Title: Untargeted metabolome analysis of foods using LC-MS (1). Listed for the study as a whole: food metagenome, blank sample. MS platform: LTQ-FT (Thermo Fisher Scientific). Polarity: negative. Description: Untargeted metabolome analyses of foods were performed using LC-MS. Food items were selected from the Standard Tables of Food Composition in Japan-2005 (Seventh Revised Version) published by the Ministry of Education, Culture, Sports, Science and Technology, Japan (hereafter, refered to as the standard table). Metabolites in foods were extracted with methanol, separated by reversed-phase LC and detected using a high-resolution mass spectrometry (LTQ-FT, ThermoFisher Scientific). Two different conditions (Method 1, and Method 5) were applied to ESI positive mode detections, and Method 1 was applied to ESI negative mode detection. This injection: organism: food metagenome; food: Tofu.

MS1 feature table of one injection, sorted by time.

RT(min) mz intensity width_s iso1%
9.51 387.940 2.5e5 20 -
9.79 587.907 2.6e5 44 7
9.82 617.899 1.8e5 40 36
9.85 474.923 1.2e5 48 35
9.88 586.906 4.0e5 46 -
9.88 728.882 1.9e5 40 -
9.88 473.926 1.0e5 48 -
9.91 386.939 1.0e6 48 32
9.91 615.901 3.6e5 42 -
9.93 616.898 3.3e5 42 -
9.93 729.883 1.9e5 42 -
9.97 500.920 1.5e6 42 50
9.97 272.959 1.3e6 40 19
9.97 614.900 5.2e5 42 -
9.97 472.925 2.3e5 50 -
9.97 730.880 2.1e5 40 59
10.00 588.903 2.6e5 44 50
10.00 504.915 1.4e5 42 -
10.59 620.846 1.1e5 9 8
10.75 565.048 1.4e5 18 16
10.93 333.059 2.0e5 11 10
10.97 873.273 7.0e5 13 34
10.97 957.235 2.5e5 13 34
10.97 827.267 1.8e5 13 29
10.97 941.261 1.6e5 13 33
10.97 1025.222 1.3e5 13 51
10.97 568.832 1.2e5 17 -
11.01 584.806 1.6e5 15 5
11.01 668.767 1.3e5 15 -
11.01 652.793 1.3e5 17 -
11.01 736.754 1.1e5 17 12
11.01 820.716 1.1e5 15 -
11.01 752.729 1.1e5 15 -
11.05 600.780 1.2e5 15 -
11.05 684.741 1.0e5 11 -
11.11 1015.119 4.5e5 11 36
11.11 931.158 4.1e5 11 31
11.11 1099.081 2.8e5 11 34
11.11 847.196 2.5e5 11 30
11.11 999.145 1.6e5 11 26
